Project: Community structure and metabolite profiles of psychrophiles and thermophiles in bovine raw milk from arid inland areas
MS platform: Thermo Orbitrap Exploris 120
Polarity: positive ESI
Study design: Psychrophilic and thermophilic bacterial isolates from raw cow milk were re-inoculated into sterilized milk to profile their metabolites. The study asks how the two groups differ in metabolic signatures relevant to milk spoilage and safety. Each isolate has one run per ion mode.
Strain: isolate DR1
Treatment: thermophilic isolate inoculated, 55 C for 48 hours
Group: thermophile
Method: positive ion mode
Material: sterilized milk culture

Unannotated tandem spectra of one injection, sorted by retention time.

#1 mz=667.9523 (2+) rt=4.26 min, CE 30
476.316 999
385.271 943
285.181 940
184.171 807
202.107 779
517.355 637
517.860 604
183.715 582
232.654 561
690.502 555
712.253 541
246.241 531
1103.422 500
387.889 476

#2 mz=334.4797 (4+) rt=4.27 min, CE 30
202.108 999
143.095 483
302.196 275
209.480 273
686.443 273
162.598 235

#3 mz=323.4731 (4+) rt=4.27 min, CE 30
202.109 999
171.126 538
193.139 492
184.134 345
204.639 300
195.659 269
481.928 266
145.050 256
189.754 244

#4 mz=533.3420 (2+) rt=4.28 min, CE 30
551.034 999
338.982 784
177.114 784
114.717 766
878.981 760
232.389 754
129.326 748
319.436 748
414.402 741
114.282 739
374.913 730
135.398 729
973.734 719
690.206 716
981.518 707
117.613 706
573.520 687
312.207 686

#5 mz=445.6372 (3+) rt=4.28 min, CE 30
202.109 999
908.135 750
269.732 717
1005.384 710
284.683 594
402.217 592
295.647 585
336.199 529

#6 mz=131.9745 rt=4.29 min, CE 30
86.097 999
88.004 163
111.021 46
97.010 33
42.034 33
89.003 32
87.100 30
107.960 24
44.050 23
57.069 21

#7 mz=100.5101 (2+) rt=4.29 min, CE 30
59.061 999
79.018 197
60.045 145
88.024 86
55.054 82
54.754 74
61.953 72
163.217 70
51.961 63
61.612 62
156.253 60

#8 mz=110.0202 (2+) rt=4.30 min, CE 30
87.004 999
98.512 537
89.507 474
77.999 415
110.020 405
113.964 250
131.975 153
154.991 87
99.512 75
88.004 69
87.506 51
99.014 43
118.528 39
90.008 36
86.007 35
68.993 33
98.015 27
96.010 23

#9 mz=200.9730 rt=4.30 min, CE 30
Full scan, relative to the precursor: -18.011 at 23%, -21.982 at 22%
57.070 999
90.012 598
153.893 584

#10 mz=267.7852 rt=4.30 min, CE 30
202.108 999
193.140 749
143.094 328
145.050 287
227.141 231
243.147 229
162.516 222

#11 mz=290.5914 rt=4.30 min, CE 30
184.793 999
202.109 982
204.005 926

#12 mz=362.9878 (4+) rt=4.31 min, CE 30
202.107 999
414.715 559
1137.877 546
155.536 511
217.293 508
272.240 508
192.796 500
491.572 484

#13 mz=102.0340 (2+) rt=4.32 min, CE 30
79.018 999
90.526 589
102.034 361
70.013 270
56.965 269
88.023 250
81.521 204
59.061 158
67.510 129
99.531 115
111.039 66
85.029 65
60.045 59
58.505 52
110.542 51
76.515 43
99.034 39
122.547 39

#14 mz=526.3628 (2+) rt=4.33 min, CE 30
285.185 999
810.618 764
168.014 733
129.414 716

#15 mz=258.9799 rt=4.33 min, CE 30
202.107 999

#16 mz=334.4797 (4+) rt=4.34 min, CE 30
202.108 999
193.140 727
284.189 344
302.198 285
966.310 236
683.207 231
144.516 207

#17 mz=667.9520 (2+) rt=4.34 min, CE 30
517.355 999
202.109 973
1151.722 959
188.010 805
184.170 786
299.893 759
523.737 657
156.084 595
196.100 574

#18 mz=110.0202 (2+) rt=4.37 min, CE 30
87.004 999
98.512 491
89.507 454
77.999 421
110.020 355
113.964 250
131.974 155
154.991 78
99.512 74
88.004 67
87.505 48
99.014 41
86.007 39
118.528 36
90.008 35
68.993 26
98.014 24
96.010 23

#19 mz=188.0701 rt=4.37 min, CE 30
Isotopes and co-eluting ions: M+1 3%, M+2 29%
146.023 999
188.070 956
93.146 64
62.553 62
49.111 62
90.468 58

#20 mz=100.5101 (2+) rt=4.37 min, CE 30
59.061 999
79.018 343
60.045 142
72.045 80
58.505 79
112.294 77
56.408 70
78.849 69
121.366 68
132.106 67

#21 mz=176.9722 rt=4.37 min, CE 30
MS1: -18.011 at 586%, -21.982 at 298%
64.050 999
73.238 977
43.492 861

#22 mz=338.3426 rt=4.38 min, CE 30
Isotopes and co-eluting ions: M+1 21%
123.117 999
57.070 753
83.086 659
251.834 656
97.101 653
78.073 585

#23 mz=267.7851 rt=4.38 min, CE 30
202.108 999
143.094 661
193.141 496

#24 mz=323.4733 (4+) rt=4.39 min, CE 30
202.108 999
171.126 308
193.138 301
137.246 290
685.381 285
186.384 259
519.466 252

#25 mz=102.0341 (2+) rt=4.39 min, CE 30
79.018 999
90.526 623
102.034 412
70.013 272
56.965 268
88.023 256
81.521 203
67.510 141
59.061 131
99.531 121
111.039 67
110.542 63
85.029 60
58.505 53
60.045 51
122.547 50
91.028 49
76.515 44

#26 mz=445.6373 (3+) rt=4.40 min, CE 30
202.108 999
485.286 589
334.729 561
335.229 546
385.274 535
585.376 492
598.594 439
500.448 399
233.856 335
228.814 295

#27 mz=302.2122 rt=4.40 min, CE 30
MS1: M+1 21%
302.212 999
263.983 116
164.132 47
123.117 45
240.966 45

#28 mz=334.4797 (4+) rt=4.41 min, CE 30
202.109 999
193.139 764
345.239 384
287.439 307

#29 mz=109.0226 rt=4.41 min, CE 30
87.004 999
77.999 371
42.034 194
86.007 100
96.010 45
77.001 29
68.993 23
98.014 17
107.020 11

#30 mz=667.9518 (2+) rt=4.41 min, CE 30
184.170 999
476.316 622
385.273 603
868.556 580
202.108 577
375.769 508
1151.739 439
667.955 425
517.359 414
284.185 382
517.860 344
485.287 334
768.465 319
285.184 291
166.160 290
567.364 289
476.819 264
585.375 242

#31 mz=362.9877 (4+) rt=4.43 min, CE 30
202.108 999
216.125 748
167.547 715
279.670 707
337.991 683
176.870 674

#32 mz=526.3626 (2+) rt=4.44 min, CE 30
123.118 999
202.109 981
472.590 914
731.180 868
382.492 850
433.232 797
212.638 683

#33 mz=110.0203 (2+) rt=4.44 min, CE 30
87.004 999
98.512 513
89.507 473
77.999 426
110.020 360
113.964 263
131.975 147
154.991 79
99.512 71
88.004 63
87.505 53
99.013 40
86.007 36
90.008 35
68.993 33
118.528 32
98.014 25
96.010 22

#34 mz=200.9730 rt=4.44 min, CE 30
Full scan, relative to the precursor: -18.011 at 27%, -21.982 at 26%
114.972 999
154.043 752
105.991 638
121.961 611

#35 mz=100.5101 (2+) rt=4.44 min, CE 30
59.061 999
79.018 394
70.013 151
68.105 106
90.526 82
128.937 73
56.965 71
67.776 68
55.018 66
144.445 65
78.308 62

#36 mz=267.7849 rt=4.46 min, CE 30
123.117 999
202.109 801
102.092 763
81.070 718
143.095 572
57.070 351
193.140 339
145.050 286
85.065 286
245.149 285
136.063 253

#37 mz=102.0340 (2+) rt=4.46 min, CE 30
79.018 999
90.526 657
102.034 453
70.013 280
56.965 271
88.023 258
81.521 227
59.060 131
99.531 128
67.510 123
111.039 70
110.542 61
58.505 58
85.028 57
122.547 52
60.044 51
99.034 46
76.515 38

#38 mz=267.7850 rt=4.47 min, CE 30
202.108 999
193.139 660
143.095 453
162.078 299
200.233 293
155.508 265
178.950 259

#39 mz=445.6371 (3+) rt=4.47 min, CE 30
202.108 999
334.731 936
585.379 586
388.406 497
1068.416 481
648.013 461
299.753 457
188.868 429

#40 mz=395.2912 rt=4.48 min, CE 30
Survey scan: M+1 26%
72.081 999
340.055 850
271.169 781
201.093 750
358.409 508
80.076 486

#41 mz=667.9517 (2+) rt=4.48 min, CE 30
184.170 999
202.108 690
385.271 624
868.558 608
517.358 592
476.317 575
667.949 572
1151.727 511
485.289 505
375.770 464
567.363 376
1152.745 367
284.186 359
285.180 357
517.861 354
768.469 324
166.160 318
476.821 304

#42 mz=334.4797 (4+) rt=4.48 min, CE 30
202.108 999
193.139 585
604.081 357
1110.719 328
144.758 319
302.197 311
222.363 295

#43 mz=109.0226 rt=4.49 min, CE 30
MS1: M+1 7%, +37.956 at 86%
87.004 999
77.999 378
42.034 206
86.007 93
96.009 34
77.001 32
68.994 18
98.014 12

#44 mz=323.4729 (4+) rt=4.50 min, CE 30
202.108 999
205.903 370
159.096 309

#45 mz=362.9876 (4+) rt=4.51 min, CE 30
202.108 999
862.559 635
232.917 600
161.525 548
821.461 546
302.235 543
290.793 531
448.502 489
161.444 457

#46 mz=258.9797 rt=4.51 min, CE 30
144.931 999

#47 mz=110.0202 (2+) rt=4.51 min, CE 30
87.004 999
98.512 523
89.507 464
77.999 437
110.020 344
113.964 280
131.975 149
154.991 71
99.512 67
88.004 66
87.506 53
99.013 41
86.007 33
68.993 33
90.008 31
118.528 30
78.500 22
96.010 21

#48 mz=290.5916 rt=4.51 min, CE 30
202.108 999
186.861 807

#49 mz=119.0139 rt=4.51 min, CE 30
72.081 999
59.073 123
58.065 72
113.964 52

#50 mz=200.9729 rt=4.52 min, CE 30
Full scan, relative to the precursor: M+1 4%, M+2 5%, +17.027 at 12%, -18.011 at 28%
114.972 999
48.055 515
134.025 514

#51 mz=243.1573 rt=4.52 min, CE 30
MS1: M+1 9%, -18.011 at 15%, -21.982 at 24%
243.158 999
199.618 96
60.155 91
58.235 91
51.823 89
54.451 86
55.101 86

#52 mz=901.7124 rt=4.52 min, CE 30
547.711 999
269.582 994
316.358 903
204.941 848
662.405 818

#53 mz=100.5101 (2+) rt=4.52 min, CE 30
59.061 999
79.018 229
67.510 126
55.054 118
70.013 101
55.018 83
71.987 79
88.024 76
57.447 71
98.102 69
97.408 68
161.758 67
182.015 67
97.536 54

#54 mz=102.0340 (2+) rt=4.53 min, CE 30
79.018 999
90.526 735
102.034 526
70.013 301
56.965 277
81.521 254
88.023 242
67.510 133
59.061 133
99.531 123
111.039 82
122.547 72
58.505 60
110.542 53
85.029 50
60.045 45
91.028 40
76.515 38

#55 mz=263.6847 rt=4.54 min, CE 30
123.117 999
202.109 796
102.092 540
81.070 444

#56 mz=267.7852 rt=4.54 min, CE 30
202.108 999
193.139 844
143.094 600
145.050 297

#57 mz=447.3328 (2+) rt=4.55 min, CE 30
140.144 999
615.384 245
686.804 186
688.512 170
154.129 169
565.388 168
377.237 167
131.900 159
244.885 159
189.145 156

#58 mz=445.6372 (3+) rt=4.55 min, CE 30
202.109 999
334.728 735
284.187 735
585.383 691
642.022 585
335.230 564
284.685 524
258.209 504
799.223 478
299.651 460

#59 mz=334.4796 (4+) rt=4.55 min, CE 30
202.108 999
193.139 610
143.095 421
302.197 272
184.134 219
285.185 209
284.187 205
284.684 191
245.151 173
324.219 157
345.241 156
485.289 152
203.112 141
145.050 137
318.215 127
193.641 120
234.179 117
227.139 101

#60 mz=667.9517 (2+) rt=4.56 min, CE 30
1151.730 999
202.108 937
184.171 873
517.362 752
667.962 749
868.557 733
476.320 680
160.894 613
1152.729 601
375.768 555
442.152 545
171.853 513
426.782 506
335.838 506
249.212 491

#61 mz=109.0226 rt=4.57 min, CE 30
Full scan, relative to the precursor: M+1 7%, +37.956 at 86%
87.004 999
77.999 364
42.034 199
86.007 89
96.010 40
77.001 34
68.994 19
98.014 17
109.022 11
107.020 11
99.014 10

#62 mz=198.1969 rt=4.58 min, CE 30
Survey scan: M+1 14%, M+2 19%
198.197 999
74.097 348
100.076 137
91.055 91
141.179 70

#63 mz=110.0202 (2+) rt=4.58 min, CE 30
87.004 999
98.512 529
89.507 476
77.999 431
110.020 360
113.964 260
131.975 143
154.991 73
99.512 63
88.004 61
87.506 57
99.014 46
90.008 37
86.007 37
68.993 32
118.528 27
98.014 22
78.501 21

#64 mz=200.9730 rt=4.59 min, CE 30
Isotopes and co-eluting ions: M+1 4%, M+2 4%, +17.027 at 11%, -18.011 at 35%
114.972 999
154.042 402
67.982 381
102.091 366

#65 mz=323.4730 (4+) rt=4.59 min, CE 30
202.110 999
171.126 502
193.139 430
485.285 390
343.416 364
472.075 353

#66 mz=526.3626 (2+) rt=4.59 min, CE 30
184.171 999
110.788 875
240.245 753
172.979 735
268.367 708
111.899 669
114.756 631

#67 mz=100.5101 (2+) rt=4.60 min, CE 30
59.061 999
79.018 243
81.521 104
60.045 93
88.023 81
190.281 77
56.965 77
70.013 71
189.578 68
83.085 62

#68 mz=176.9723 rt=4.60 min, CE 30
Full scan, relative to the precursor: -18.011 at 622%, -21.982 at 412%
116.855 999
52.858 875
53.051 809
52.360 795

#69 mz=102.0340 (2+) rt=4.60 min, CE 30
79.018 999
90.526 739
102.034 550
56.965 274
70.013 265
81.521 241
88.023 225
59.061 132
99.531 129
67.510 115
111.039 78
122.547 78
110.542 65
91.028 48
85.029 46
60.045 43
58.505 43
76.515 39

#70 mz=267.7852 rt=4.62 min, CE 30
193.139 999
202.108 891
190.507 453
252.200 382
143.096 381
239.220 341

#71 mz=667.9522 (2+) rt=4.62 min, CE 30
184.170 999
667.955 852
868.558 805
202.109 804
517.358 745
385.271 721
476.317 692
1151.730 622
284.184 509
375.768 483
485.286 463
768.462 449
285.180 431
476.822 396
869.555 363
166.160 354
302.197 344
334.729 340

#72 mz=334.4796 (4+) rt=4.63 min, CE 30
202.108 999
193.138 667
143.095 556
1023.664 371
234.179 354
401.974 322
991.867 320

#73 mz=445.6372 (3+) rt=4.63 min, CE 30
202.109 999
476.322 549
585.377 474
704.417 410
259.690 399

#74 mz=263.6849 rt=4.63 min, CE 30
123.118 999
193.138 855
102.092 828
81.070 827
202.109 496
144.093 489
85.065 488
72.903 433
